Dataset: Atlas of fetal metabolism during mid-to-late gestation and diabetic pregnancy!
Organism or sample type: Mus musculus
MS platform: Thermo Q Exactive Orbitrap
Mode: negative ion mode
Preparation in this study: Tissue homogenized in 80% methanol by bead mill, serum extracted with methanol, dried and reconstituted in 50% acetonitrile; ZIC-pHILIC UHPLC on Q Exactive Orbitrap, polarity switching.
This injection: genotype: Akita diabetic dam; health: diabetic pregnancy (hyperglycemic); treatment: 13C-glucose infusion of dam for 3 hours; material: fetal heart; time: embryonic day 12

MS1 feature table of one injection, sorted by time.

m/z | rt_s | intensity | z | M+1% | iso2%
223.0601 | 114 | 1.5e5 | - | - | -
213.0758 | 117 | 2.8e5 | - | - | -
215.0914 | 117 | 2.6e5 | - | - | -
275.1492 | 117 | 2.4e5 | - | - | -
203.1277 | 117 | 2.4e5 | - | - | -
285.1697 | 117 | 2.1e5 | - | - | -
281.1021 | 117 | 2.1e5 | - | - | -
231.1229 | 117 | 2.0e5 | - | - | -
259.1176 | 117 | 2.0e5 | - | - | -
241.1074 | 117 | 1.9e5 | - | - | -
245.1383 | 117 | 1.8e5 | - | - | -
227.0916 | 117 | 1.4e5 | - | - | -
165.0544 | 122 | 1.2e5 | - | - | -
235.1210 | 122 | 6.1e4 | - | - | -
213.9626 | 125 | 2.8e5 | - | - | -
180.0324 | 125 | 1.2e5 | - | - | -
174.0218 | 125 | 8.2e4 | - | - | -
214.9870 | 128 | 1.9e5 | - | - | -
665.2996 | 128 | 1.8e5 | - | - | -
242.0064 | 128 | 1.7e5 | - | - | -
188.0916 | 128 | 1.6e5 | - | - | -
184.0602 | 128 | 8.7e4 | - | - | -
116.9270 | 128 | 7.4e4 | - | - | -
182.9714 | 128 | 7.3e4 | - | - | -
222.0161 | 128 | 4.2e4 | - | - | -
103.0750 | 131 | 1.9e5 | - | - | -
206.0212 | 131 | 1.7e5 | - | - | -
193.0166 | 131 | 9.2e4 | - | - | -
172.0391 | 131 | 7.9e4 | - | - | -
171.1126 | 131 | 6.1e4 | - | - | -
206.1386 | 134 | 1.9e5 | - | - | -
189.0293 | 137 | 1.1e5 | - | - | -
217.0707 | 137 | 4.8e4 | - | - | -
162.9566 | 137 | 4.3e4 | - | - | -
315.1340 | 137 | 4.1e4 | - | - | -
234.0432 | 141 | 9.7e4 | - | - | -
170.0809 | 141 | 8.5e4 | - | - | -
99.0436 | 144 | 2.7e5 | - | - | -
118.0394 | 144 | 1.9e5 | - | - | -
120.0200 | 144 | 1.6e5 | - | - | -
134.0456 | 144 | 1.5e5 | - | - | -
171.0551 | 144 | 9.1e4 | - | - | -
93.0331 | 147 | 2.7e5 | - | - | -
173.0342 | 147 | 2.7e5 | - | - | -
170.9956 | 147 | 2.3e5 | - | - | -
115.0020 | 147 | 1.2e5 | - | - | -
99.0072 | 147 | 1.2e5 | - | - | -
135.9436 | 147 | 1.1e5 | - | - | -
182.9907 | 147 | 9.2e4 | - | - | -
116.9580 | 147 | 8.1e4 | - | - | -
161.0806 | 147 | 6.6e4 | - | - | -
176.0452 | 147 | 6.5e4 | - | - | -
454.3161 | 147 | 6.3e4 | - | - | -
191.0562 | 147 | 4.9e4 | - | - | -
188.9851 | 150 | 1.8e5 | - | - | -
113.0228 | 150 | 1.2e5 | - | - | -
241.0820 | 150 | 9.4e4 | - | - | -
170.1002 | 150 | 6.9e4 | - | - | -
188.0338 | 150 | 5.5e4 | - | - | -
76.0299 | 150 | 5.1e4 | - | - | -
125.0338 | 153 | 2.6e5 | - | - | -
96.0077 | 153 | 8.4e4 | - | - | -
120.9207 | 156 | 2.0e5 | - | - | -
121.0555 | 156 | 1.9e5 | - | - | -
111.0074 | 156 | 8.5e4 | - | - | -
119.0334 | 156 | 7.2e4 | - | - | -
116.9269 | 156 | 5.9e4 | - | - | -
121.1338 | 160 | 2.7e5 | - | - | -
206.0455 | 160 | 2.2e5 | - | - | -
176.0373 | 160 | 1.6e5 | - | - | -
121.0041 | 160 | 1.5e5 | - | - | -
108.0202 | 160 | 1.2e5 | - | - | -
221.1021 | 160 | 5.9e4 | - | - | -
111.0440 | 160 | 3.7e4 | - | - | -
208.0637 | 163 | 2.7e5 | - | - | -
122.9659 | 166 | 1.1e5 | - | - | -
181.0243 | 166 | 7.5e4 | - | - | -
127.0388 | 166 | 6.8e4 | - | - | -
158.0809 | 166 | 6.2e4 | - | - | -
191.0911 | 166 | 5.9e4 | - | - | -
312.0103 | 166 | 4.9e4 | - | - | -
166.0762 | 166 | 4.8e4 | - | - | -
217.0707 | 166 | 4.4e4 | - | - | -
110.0233 | 166 | 4.2e4 | - | - | -
219.0866 | 166 | 4.0e4 | - | - | -
167.0563 | 169 | 2.5e5 | - | - | -
168.0487 | 169 | 2.2e5 | - | - | -
192.0323 | 169 | 9.3e4 | - | - | -
211.0366 | 169 | 6.1e4 | - | - | -
163.0136 | 169 | 5.7e4 | - | - | -
166.0130 | 169 | 5.6e4 | - | - | -
358.0639 | 169 | 5.5e4 | - | - | -
114.0671 | 169 | 4.8e4 | - | - | -
186.0758 | 169 | 2.8e4 | - | - | -
138.0546 | 173 | 1.7e5 | - | - | -
130.9296 | 173 | 1.6e5 | - | - | -
361.0449 | 173 | 1.1e5 | - | - | -
237.0906 | 173 | 1.0e5 | - | - | -
147.0649 | 173 | 8.6e4 | - | - | -
355.0966 | 173 | 6.7e4 | - | - | -
155.0082 | 173 | 4.7e4 | - | - | -
269.2480 | 173 | 4.0e4 | - | - | -
201.0925 | 173 | 3.8e4 | - | - | -
184.9869 | 173 | 3.5e4 | - | - | -
421.1672 | 173 | 3.4e4 | - | - | -
205.1586 | 173 | 3.0e4 | - | - | -
178.5277 | 173 | 2.9e4 | - | - | -
199.0598 | 176 | 2.2e5 | - | - | -
122.0468 | 176 | 2.1e5 | - | - | -
136.0139 | 176 | 1.8e5 | - | - | -
155.0700 | 176 | 1.7e5 | - | - | -
171.0649 | 176 | 1.6e5 | - | - | -
154.0621 | 176 | 1.2e5 | - | - | -
177.0215 | 176 | 8.8e4 | - | - | -
182.9710 | 176 | 7.9e4 | - | - | -
123.9007 | 176 | 6.6e4 | - | - | -
215.0461 | 176 | 4.9e4 | - | - | -
152.0340 | 176 | 3.7e4 | - | - | -
167.0525 | 176 | 3.4e4 | - | - | -
169.0162 | 176 | 3.3e4 | - | - | -
231.0864 | 176 | 2.9e4 | - | - | -
220.1459 | 176 | 2.7e4 | - | - | -
187.1074 | 176 | 2.3e4 | - | - | -
119.0701 | 179 | 1.6e5 | - | - | -
137.0341 | 179 | 9.6e4 | - | - | -
172.0965 | 179 | 9.4e4 | - | - | -
151.0152 | 179 | 6.2e4 | - | - | -
290.0285 | 179 | 5.3e4 | - | - | -
182.0083 | 179 | 4.8e4 | - | - | -
290.0622 | 179 | 3.8e4 | - | - | -
255.0878 | 179 | 3.8e4 | - | - | -
266.0098 | 179 | 2.9e4 | - | - | -
107.9328 | 179 | 2.8e4 | - | - | -
195.0414 | 179 | 2.7e4 | - | - | -
250.0359 | 183 | 2.0e5 | - | - | -
227.0662 | 183 | 1.1e5 | 1 | 24 | -
198.9531 | 183 | 8.7e4 | - | - | -
258.9203 | 183 | 7.1e4 | - | - | -
183.0290 | 183 | 6.8e4 | - | - | -
132.9278 | 183 | 6.6e4 | - | - | -
188.9382 | 183 | 5.1e4 | - | - | -
220.9352 | 183 | 4.2e4 | - | - | -
272.0182 | 183 | 3.8e4 | - | - | -
267.1443 | 183 | 2.7e4 | - | - | -
193.1068 | 183 | 2.6e4 | - | - | -
206.0118 | 183 | 2.3e4 | - | - | -
410.0409 | 183 | 2.2e4 | - | - | -
238.9850 | 183 | 1.7e4 | - | - | -
213.0110 | 186 | 8.6e4 | - | - | -
105.9345 | 186 | 7.8e4 | - | - | -
114.9349 | 186 | 7.5e4 | - | - | -
168.0651 | 186 | 5.8e4 | - | - | -
298.9127 | 186 | 4.0e4 | - | - | -
137.9391 | 186 | 3.4e4 | - | - | -
166.0311 | 186 | 3.1e4 | - | - | -
135.9859 | 186 | 2.5e4 | - | - | -
230.9852 | 186 | 2.2e4 | - | - | -
428.0902 | 186 | 1.6e4 | - | - | -
138.0182 | 189 | 2.3e5 | 1 | 8 | -
153.9802 | 189 | 8.3e4 | - | - | -
197.9621 | 189 | 4.9e4 | - | - | -
201.0868 | 189 | 3.2e4 | - | - | -
445.0770 | 189 | 3.2e4 | - | - | -
220.0277 | 189 | 3.1e4 | - | - | -
158.0447 | 189 | 2.9e4 | - | - | -
116.0420 | 189 | 2.0e4 | - | - | -
209.0894 | 189 | 1.7e4 | - | - | -
162.0759 | 193 | 4.9e4 | - | - | -
446.1766 | 193 | 3.5e4 | - | - | -
182.9461 | 193 | 2.2e4 | - | - | -
182.9815 | 193 | 2.2e4 | - | - | -
194.9047 | 193 | 2.2e4 | - | - | -
197.0445 | 193 | 1.4e4 | - | - | -
204.0655 | 196 | 2.1e5 | 1 | 13 | -
207.0650 | 196 | 7.7e4 | - | - | -
182.9705 | 196 | 7.2e4 | - | - | -
136.9900 | 196 | 6.2e4 | - | - | -
217.1183 | 196 | 3.3e4 | - | - | -
182.9517 | 196 | 3.3e4 | - | - | -
252.0868 | 196 | 3.2e4 | - | - | -
136.0389 | 196 | 3.2e4 | - | - | -
353.1015 | 196 | 2.4e4 | - | - | -
108.0439 | 196 | 1.8e4 | - | - | -
185.1172 | 196 | 1.6e4 | - | - | -
141.0542 | 196 | 1.5e4 | - | - | -
257.9241 | 196 | 1.5e4 | - | - | -
94.0284 | 196 | 1.4e4 | - | - | -
142.9971 | 199 | 1.5e5 | - | - | -
182.9367 | 199 | 1.0e5 | - | - | -
186.0394 | 199 | 4.9e4 | - | - | -
315.1341 | 199 | 3.9e4 | - | - | -
182.0448 | 199 | 3.6e4 | - | - | -
103.0272 | 199 | 2.9e4 | - | - | -
390.9680 | 199 | 2.7e4 | - | - | -
213.5129 | 199 | 2.1e4 | - | - | -
105.0428 | 199 | 1.9e4 | - | - | -
392.0306 | 199 | 1.4e4 | - | - | -
269.1389 | 199 | 1.4e4 | - | - | -
118.9028 | 199 | 1.3e4 | - | - | -
704.3911 | 199 | 1.3e4 | - | - | -
273.0758 | 199 | 1.3e4 | - | - | -
160.9481 | 199 | 1.3e4 | - | - | -
154.0131 | 202 | 1.6e5 | - | - | -
182.9875 | 202 | 8.9e4 | - | - | -
266.0888 | 202 | 6.7e4 | - | - | -
166.0292 | 202 | 3.4e4 | - | - | -
184.9316 | 202 | 3.3e4 | - | - | -
188.0338 | 202 | 2.1e4 | - | - | -
215.0664 | 202 | 1.9e4 | - | - | -
288.0707 | 202 | 1.6e4 | - | - | -
151.0113 | 202 | 1.3e4 | - | - | -
436.1131 | 205 | 8.6e4 | - | - | -
182.9542 | 205 | 7.4e4 | - | - | -
218.0681 | 205 | 5.3e4 | - | - | -
239.0157 | 205 | 3.7e4 | - | - | -
223.0750 | 205 | 2.2e4 | - | - | -
485.1984 | 205 | 2.2e4 | - | - | -
162.0669 | 205 | 2.1e4 | - | - | -
312.1712 | 205 | 1.9e4 | - | - | -
179.0338 | 205 | 1.7e4 | - | - | -
257.2389 | 205 | 1.4e4 | - | - | -
139.0135 | 209 | 9.3e4 | - | - | -
259.0135 | 209 | 9.0e4 | - | - | -
198.0033 | 209 | 8.1e4 | - | - | -
163.0702 | 209 | 8.0e4 | - | - | -
212.0012 | 209 | 5.5e4 | - | - | -
262.0664 | 209 | 4.9e4 | - | - | -
163.0169 | 209 | 3.6e4 | - | - | -
128.0088 | 209 | 3.3e4 | - | - | -
325.1063 | 209 | 2.6e4 | - | - | -
125.8986 | 209 | 1.9e4 | - | - | -
138.9860 | 209 | 1.8e4 | - | - | -
195.0322 | 209 | 1.5e4 | - | - | -
313.1646 | 209 | 1.3e4 | - | - | -
281.0982 | 212 | 1.2e5 | - | - | -
429.1898 | 212 | 1.1e5 | - | - | -
392.0676 | 212 | 1.0e5 | 1 | 16 | -
322.0761 | 212 | 8.5e4 | - | - | -
198.0760 | 212 | 5.8e4 | - | - | -
177.0755 | 212 | 5.5e4 | - | - | -
200.0014 | 212 | 4.1e4 | - | - | -
218.1114 | 212 | 3.4e4 | - | - | -
180.0289 | 212 | 3.2e4 | - | - | -
438.1101 | 212 | 2.7e4 | - | - | -
459.1949 | 212 | 2.7e4 | - | - | -
256.0585 | 212 | 2.4e4 | - | - | -
257.1385 | 212 | 2.4e4 | - | - | -
175.0236 | 212 | 1.3e4 | - | - | -
90.0174 | 215 | 2.5e5 | - | - | -
240.0845 | 215 | 2.2e5 | 1 | 11 | -
114.0545 | 215 | 8.1e4 | - | - | -
400.0530 | 215 | 7.6e4 | - | - | -
182.9965 | 215 | 2.7e4 | - | - | -
456.2339 | 215 | 2.7e4 | - | - | -
518.2161 | 215 | 2.1e4 | - | - | -
197.9567 | 215 | 2.0e4 | - | - | -
219.1001 | 215 | 1.9e4 | - | - | -
445.1986 | 215 | 1.9e4 | - | - | -
294.0739 | 215 | 1.3e4 | - | - | -
221.0292 | 219 | 8.8e4 | - | - | -
187.0963 | 219 | 7.4e4 | - | - | -
218.1364 | 219 | 5.2e4 | - | - | -
132.0110 | 219 | 5.0e4 | - | - | -
451.1720 | 219 | 4.3e4 | - | - | -
146.0807 | 219 | 3.5e4 | - | - | -
165.0545 | 219 | 3.2e4 | - | - | -
114.0183 | 219 | 3.1e4 | - | - | -
327.0613 | 219 | 2.8e4 | - | - | -
254.0793 | 219 | 2.4e4 | - | - | -
256.0931 | 219 | 2.2e4 | - | - | -
321.0797 | 219 | 2.1e4 | - | - | -
399.0570 | 219 | 1.7e4 | - | - | -
328.0644 | 219 | 1.4e4 | - | - | -
275.9343 | 219 | 1.4e4 | - | - | -
197.0809 | 219 | 1.3e4 | - | - | -
194.0481 | 222 | 1.8e5 | - | - | -
124.9995 | 222 | 9.1e4 | - | - | -
88.0389 | 222 | 6.3e4 | - | - | -
218.1135 | 222 | 4.9e4 | - | - | -
165.0291 | 222 | 4.7e4 | - | - | -
180.0402 | 222 | 3.7e4 | - | - | -
440.1395 | 222 | 3.6e4 | - | - | -
163.0262 | 222 | 3.3e4 | - | - | -
143.0529 | 222 | 2.2e4 | - | - | -
432.1167 | 222 | 2.1e4 | - | - | -
86.0233 | 222 | 1.8e4 | - | - | -
470.0074 | 222 | 1.8e4 | - | - | -
218.1166 | 222 | 1.6e4 | - | - | -
344.1106 | 222 | 1.5e4 | - | - | -
155.0336 | 222 | 1.5e4 | - | - | -
299.0892 | 222 | 1.3e4 | - | - | -
277.1835 | 222 | 1.3e4 | - | - | -
462.1903 | 225 | 1.4e5 | 1 | 21 | -
157.0492 | 225 | 9.2e4 | - | - | -
218.1394 | 225 | 4.9e4 | - | - | -
276.9309 | 225 | 4.8e4 | - | - | -
479.1225 | 225 | 2.1e4 | - | - | -
430.1933 | 225 | 2.0e4 | - | - | -
133.0595 | 225 | 1.8e4 | - | - | -
231.0406 | 225 | 1.6e4 | - | - | -
246.9608 | 225 | 1.6e4 | - | - | -
253.1291 | 225 | 1.5e4 | - | - | -
214.9871 | 225 | 1.4e4 | - | - | -
164.0010 | 229 | 2.2e5 | - | - | -
110.9743 | 229 | 1.3e5 | - | - | -
153.0291 | 229 | 6.2e4 | - | - | -
184.9675 | 229 | 5.0e4 | - | - | -
256.1548 | 229 | 4.5e4 | - | - | -
230.0999 | 229 | 3.7e4 | - | - | -
184.9513 | 229 | 2.6e4 | - | - | -
170.0195 | 229 | 2.5e4 | - | - | -
330.0855 | 229 | 2.4e4 | - | - | -
145.0596 | 229 | 2.4e4 | - | - | -
188.0553 | 229 | 2.0e4 | - | - | -
251.0779 | 229 | 1.7e4 | - | - | -
271.0583 | 229 | 1.5e4 | - | - | -
236.1727 | 229 | 1.2e4 | - | - | -
142.0495 | 232 | 2.1e5 | - | - | -
117.0179 | 232 | 1.2e5 | - | - | -
385.1276 | 232 | 1.1e5 | - | - | -
112.0501 | 232 | 1.0e5 | - | - | -
216.0866 | 232 | 8.8e4 | - | - | -
185.5140 | 232 | 8.7e4 | - | - | -
339.9820 | 232 | 4.1e4 | - | - | -
400.1365 | 232 | 2.7e4 | - | - | -
202.0711 | 232 | 2.3e4 | - | - | -
99.0070 | 232 | 1.6e4 | - | - | -
387.1342 | 232 | 1.5e4 | - | - | -
123.0186 | 232 | 1.4e4 | - | - | -
193.0809 | 235 | 5.7e4 | - | - | -
173.0441 | 235 | 4.3e4 | - | - | -
301.1395 | 235 | 4.1e4 | - | - | -
377.1047 | 235 | 4.1e4 | - | - | -
107.0594 | 235 | 3.8e4 | - | - | -
187.9987 | 235 | 3.8e4 | - | - | -
164.0567 | 235 | 3.1e4 | - | - | -
100.0026 | 235 | 2.6e4 | - | - | -
234.0974 | 235 | 1.9e4 | - | - | -
250.1440 | 235 | 1.3e4 | - | - | -
175.0600 | 238 | 6.4e4 | - | - | -
182.9780 | 238 | 3.0e4 | - | - | -
103.0419 | 238 | 2.7e4 | - | - | -
109.0392 | 238 | 2.5e4 | - | - | -
72.9917 | 238 | 1.9e4 | - | - | -
125.8988 | 238 | 1.6e4 | - | - | -
138.0294 | 238 | 1.5e4 | - | - | -
240.1427 | 238 | 1.3e4 | - | - | -
190.0708 | 242 | 2.5e5 | 1 | 13 | -
139.9975 | 242 | 9.1e4 | - | - | -
372.0367 | 242 | 5.8e4 | - | - | -
235.0713 | 242 | 4.9e4 | - | - | -
103.0501 | 242 | 4.4e4 | - | - | -
327.1270 | 242 | 3.0e4 | - | - | -
379.1708 | 242 | 2.9e4 | - | - | -
182.9462 | 242 | 2.6e4 | - | - | -
462.1717 | 242 | 2.1e4 | - | - | -
167.0336 | 242 | 1.9e4 | - | - | -
415.1381 | 242 | 1.6e4 | - | - | -
203.1027 | 242 | 1.5e4 | - | - | -
298.1052 | 245 | 2.3e5 | 1 | 11 | -
181.0260 | 245 | 1.5e5 | - | - | -
326.1235 | 245 | 7.5e4 | - | - | -
199.0376 | 245 | 5.5e4 | - | - | -
147.0437 | 245 | 5.5e4 | - | - | -
302.0640 | 245 | 5.3e4 | - | - | -
460.1746 | 245 | 3.1e4 | - | - | -
120.0651 | 245 | 2.8e4 | - | - | -
305.0869 | 245 | 2.7e4 | - | - | -
397.1273 | 245 | 2.6e4 | - | - | -
163.0386 | 245 | 2.5e4 | - | - | -
166.0471 | 245 | 2.3e4 | - | - | -
422.0862 | 245 | 2.3e4 | - | - | -
178.0087 | 245 | 2.1e4 | - | - | -
132.0563 | 245 | 1.6e4 | - | - | -
167.0161 | 245 | 1.6e4 | - | - | -
328.1301 | 245 | 1.3e4 | - | - | -
148.0600 | 248 | 2.0e5 | - | - | -
82.9527 | 248 | 1.6e5 | - | - | -
79.9555 | 248 | 7.6e4 | - | - | -
182.9707 | 248 | 7.1e4 | - | - | -
84.9498 | 248 | 6.2e4 | - | - | -
338.0359 | 248 | 6.2e4 | - | - | -
243.0612 | 248 | 5.7e4 | - | - | -
179.0104 | 248 | 5.2e4 | - | - | -
327.0225 | 248 | 4.5e4 | - | - | -
410.0863 | 248 | 4.0e4 | - | - | -
296.0991 | 248 | 3.7e4 | - | - | -
408.1398 | 248 | 3.7e4 | - | - | -
271.0388 | 248 | 3.6e4 | - | - | -
178.0426 | 248 | 2.8e4 | - | - | -
332.1437 | 248 | 2.8e4 | - | - | -
392.1376 | 248 | 2.4e4 | - | - | -
411.0882 | 248 | 2.4e4 | - | - | -
404.1298 | 248 | 2.1e4 | - | - | -
189.0292 | 248 | 1.8e4 | - | - | -
269.1024 | 248 | 1.5e4 | - | - | -
235.0813 | 248 | 1.5e4 | - | - | -
89.0171 | 251 | 1.2e5 | - | - | -
292.1395 | 251 | 1.2e5 | 1 | 21 | 13
300.1232 | 251 | 4.6e4 | - | - | -
